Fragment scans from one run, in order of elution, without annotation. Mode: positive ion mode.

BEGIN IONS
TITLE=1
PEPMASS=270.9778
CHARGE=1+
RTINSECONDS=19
80.9480 26
82.9450 9
90.9767 4
96.9219 9
104.9924 22
116.9925 4
135.0031 100
136.0064 4
165.0136 4
203.0530 3
212.9997 3
214.0065 11
234.9814 6
END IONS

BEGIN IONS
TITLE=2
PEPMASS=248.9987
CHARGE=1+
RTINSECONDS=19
62.9821 2
80.9480 100
82.9450 17
114.0664 8
118.0863 2
132.9875 4
134.0191 3
135.0031 29
191.0406 30
191.0770 14
212.9997 2
214.0064 4
END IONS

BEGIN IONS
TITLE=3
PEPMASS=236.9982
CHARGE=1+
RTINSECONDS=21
62.9821 10
80.9481 5
90.9767 4
97.0285 2
103.0131 21
131.0083 3
132.9875 100
133.9911 5
147.0030 11
156.9873 4
169.9862 5
176.0660 33
177.0695 4
199.9909 2
218.9877 2
220.0816 2
236.9982 35
END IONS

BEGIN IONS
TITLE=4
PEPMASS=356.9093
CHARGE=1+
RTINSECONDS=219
80.9480 7
90.9767 100
94.0014 3
121.8584 4
123.0809 4
176.9117 4
203.8817 3
220.9345 63
221.9386 4
278.8517 4
288.9214 22
END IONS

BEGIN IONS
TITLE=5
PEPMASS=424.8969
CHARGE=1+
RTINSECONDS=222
50.0220 4
90.9767 100
175.8522 5
220.9347 69
288.9219 42
310.2392 6
336.8320 7
370.1831 6
400.3718 6
END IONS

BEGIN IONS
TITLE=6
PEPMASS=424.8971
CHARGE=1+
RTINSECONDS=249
56.9491 4
68.9762 4
69.0472 5
76.8985 3
90.9767 100
125.1661 5
158.9644 6
160.9927 6
174.0743 5
202.8477 5
212.0829 5
220.9347 69
252.1951 5
274.0848 5
288.9223 42
309.2661 5
END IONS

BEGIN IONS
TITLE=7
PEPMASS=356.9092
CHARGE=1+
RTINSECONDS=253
80.9481 2
90.9767 100
203.2567 3
220.9346 62
238.1215 2
288.9221 24
303.7292 2
340.8890 3
END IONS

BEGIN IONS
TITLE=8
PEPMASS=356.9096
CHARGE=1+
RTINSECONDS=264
54.0182 2
58.0846 2
80.9480 3
90.9767 100
94.8643 3
96.9221 2
122.0657 2
129.9022 2
139.0082 3
158.8025 3
173.2154 2
174.0422 2
220.9347 63
288.9222 25
342.1401 3
END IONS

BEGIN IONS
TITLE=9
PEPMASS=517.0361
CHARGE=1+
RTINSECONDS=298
60.9348 5
65.0226 6
78.9110 6
90.9767 10
97.8764 8
117.1205 6
174.9049 7
175.2243 5
193.8125 6
194.0610 6
210.9165 7
251.1019 100
252.1053 20
270.2912 8
375.6818 7
381.0609 16
449.0475 9
END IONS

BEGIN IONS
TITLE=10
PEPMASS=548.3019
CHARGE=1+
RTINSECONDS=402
90.9767 5
91.8918 3
119.0857 100
120.0891 11
133.0650 12
134.0684 2
135.0806 2
263.1281 6
345.2383 2
END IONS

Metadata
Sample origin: Homo sapiens
Mass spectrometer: Q Exactive
Study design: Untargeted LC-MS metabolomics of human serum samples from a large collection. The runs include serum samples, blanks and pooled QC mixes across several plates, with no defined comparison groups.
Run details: material: serum
Title: U19 T1000 Serum Untargeted Metabolomics
